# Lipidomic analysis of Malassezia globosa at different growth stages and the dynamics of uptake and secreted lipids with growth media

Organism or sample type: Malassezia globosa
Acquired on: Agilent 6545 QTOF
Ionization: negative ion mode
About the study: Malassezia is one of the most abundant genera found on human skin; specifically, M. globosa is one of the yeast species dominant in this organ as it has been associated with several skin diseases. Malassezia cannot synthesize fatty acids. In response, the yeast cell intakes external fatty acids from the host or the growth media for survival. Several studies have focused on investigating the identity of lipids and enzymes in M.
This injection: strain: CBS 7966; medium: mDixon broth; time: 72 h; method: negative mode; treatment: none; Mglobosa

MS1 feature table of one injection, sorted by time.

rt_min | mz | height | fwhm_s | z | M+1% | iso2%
21.79 | 415.317 | 1.2e3 | 2 | - | - | -
21.80 | 825.630 | 1.4e3 | 18 | - | - | -
21.80 | 1646.347 | 1.2e3 | 5 | 1 | 60 | -
21.80 | 248.961 | 9.2e2 | 7 | - | - | -
21.80 | 129.020 | 1.3e3 | 6 | - | - | -
21.81 | 1641.350 | 2.0e3 | 5 | - | - | -
21.82 | 297.048 | 1.9e3 | 6 | - | - | -
21.83 | 415.322 | 1.5e3 | 1 | - | - | -
21.83 | 371.067 | 1.1e3 | 4 | - | - | -
21.83 | 142.925 | 1.0e3 | 11 | - | - | -
21.85 | 531.318 | 2.0e3 | 27 | - | - | -
21.85 | 202.020 | 1.2e3 | 5 | - | - | -
21.86 | 128.002 | 1.0e3 | 3 | - | - | -
21.86 | 593.131 | 9.9e2 | 30 | - | - | -
21.86 | 146.012 | 1.1e3 | 11 | - | - | -
21.87 | 559.332 | 9.9e2 | 8 | - | - | -
21.88 | 415.318 | 1.7e3 | 6 | - | - | -
21.89 | 191.016 | 1.4e3 | 4 | - | - | -
21.89 | 186.956 | 1.1e3 | 3 | - | - | -
21.90 | 532.317 | 9.8e2 | 11 | - | - | -
21.90 | 232.012 | 1.5e3 | 3 | - | - | -
21.90 | 207.010 | 1.1e3 | 6 | - | - | -
21.91 | 102.005 | 1.1e3 | 2 | - | - | -
21.91 | 843.747 | 1.3e3 | 6 | 1 | 63 | -
21.91 | 557.369 | 9.8e2 | 11 | - | - | -
21.92 | 265.149 | 1.5e3 | 5 | - | - | -
21.92 | 118.996 | 1.3e3 | 7 | - | - | -
21.93 | 175.003 | 1.8e3 | 3 | - | - | -
21.95 | 500.312 | 9.8e2 | 11 | - | - | -
21.95 | 755.625 | 1.9e3 | 16 | - | - | -
21.96 | 559.328 | 9.5e2 | 7 | - | - | -
21.98 | 174.007 | 1.4e3 | 10 | - | - | -
21.98 | 503.322 | 9.6e2 | 5 | - | - | -
21.98 | 490.315 | 1.0e3 | 21 | - | - | -
21.99 | 203.016 | 1.2e3 | 10 | - | - | -
21.99 | 501.309 | 1.1e3 | 9 | - | - | -
22.00 | 157.015 | 9.6e2 | 4 | - | - | -
22.03 | 205.052 | 1.3e3 | 5 | - | - | -
22.03 | 755.533 | 9.6e2 | 13 | - | - | -
22.04 | 261.005 | 1.4e3 | 6 | - | - | -
22.04 | 769.622 | 9.2e2 | 3 | - | - | -
22.04 | 814.604 | 9.1e2 | 6 | - | - | -
22.04 | 415.321 | 1.9e3 | 11 | - | - | -
22.04 | 105.017 | 1.7e3 | 8 | - | - | -
22.04 | 1906.111 | 1.5e3 | 5 | - | - | -
22.04 | 202.999 | 1.1e3 | 7 | - | - | -
22.05 | 232.012 | 1.9e3 | 8 | - | - | -
22.05 | 144.052 | 1.1e3 | 4 | - | - | -
22.05 | 1445.188 | 1.1e3 | 5 | - | - | -
22.05 | 1903.112 | 1.7e3 | 6 | 1 | 107 | 80
22.05 | 996.081 | 1.7e3 | 5 | - | - | -
22.05 | 509.317 | 1.5e3 | 6 | - | - | -
22.05 | 995.080 | 1.4e3 | 9 | - | - | -
22.05 | 191.001 | 1.3e3 | 4 | - | - | -
22.05 | 201.056 | 1.2e3 | 9 | - | - | -
22.05 | 313.218 | 1.2e3 | 8 | - | - | -
22.05 | 1683.257 | 1.1e3 | 6 | 1 | 61 | -
22.05 | 1575.176 | 1.0e3 | 6 | - | - | -
22.05 | 502.363 | 9.9e2 | 6 | - | - | -
22.05 | 607.460 | 9.8e2 | 5 | - | - | -
22.05 | 1964.082 | 9.7e2 | 5 | - | - | -
22.05 | 1650.180 | 9.7e2 | 8 | 1 | 142 | 91
22.05 | 399.293 | 9.6e2 | 6 | - | - | -
22.06 | 1529.356 | 2.2e3 | 5 | 1 | 73 | 57
22.06 | 527.449 | 2.1e3 | 5 | - | - | -
22.06 | 115.002 | 2.1e3 | 7 | - | - | -
22.06 | 1504.156 | 1.9e3 | 6 | 1 | 50 | 39
22.06 | 1217.135 | 1.6e3 | 7 | - | - | -
22.06 | 371.067 | 1.4e3 | 5 | - | - | -
22.06 | 114.005 | 1.3e3 | 7 | - | - | -
22.06 | 487.362 | 1.3e3 | 8 | - | - | -
22.06 | 1681.257 | 1.2e3 | 8 | - | - | -
22.06 | 528.452 | 1.2e3 | 6 | - | - | -
22.06 | 165.001 | 9.4e2 | 12 | - | - | -
22.06 | 1499.159 | 2.2e3 | 6 | - | - | -
22.06 | 1781.181 | 2.1e3 | 6 | - | - | -
22.06 | 1559.123 | 1.9e3 | 6 | - | - | -
22.06 | 1444.190 | 1.7e3 | 6 | - | - | -
22.06 | 112.007 | 1.3e3 | 10 | - | - | -
22.06 | 1712.141 | 1.2e3 | 5 | - | - | -
22.06 | 500.366 | 1.1e3 | 6 | - | - | -
22.06 | 1709.148 | 1.1e3 | 6 | 1 | 103 | -
22.06 | 309.175 | 9.6e2 | 17 | - | - | -
22.06 | 1907.113 | 9.1e2 | 5 | - | - | -
22.07 | 275.056 | 2.1e3 | 3 | - | - | -
22.07 | 1727.212 | 1.5e3 | 6 | 1 | 64 | -
22.07 | 529.463 | 1.4e3 | 3 | - | - | -
22.07 | 1841.149 | 1.3e3 | 5 | 1 | 159 | -
22.07 | 260.007 | 1.2e3 | 9 | - | - | -
22.07 | 1716.364 | 1.1e3 | 4 | 1 | 108 | 81
22.07 | 1069.098 | 1.0e3 | 5 | 1 | 107 | -
22.08 | 218.053 | 2.2e3 | 7 | - | - | -
22.08 | 186.007 | 2.2e3 | 8 | - | - | -
22.08 | 1528.356 | 1.8e3 | 4 | - | - | -
22.08 | 997.079 | 1.6e3 | 7 | 1 | 73 | 36
22.08 | 431.300 | 1.3e3 | 6 | - | - | -
22.08 | 217.052 | 1.2e3 | 2 | - | - | -
22.08 | 1527.356 | 1.1e3 | 5 | - | - | -
22.08 | 1293.155 | 9.6e2 | 5 | - | - | -
22.08 | 416.325 | 2.3e3 | 6 | - | - | -
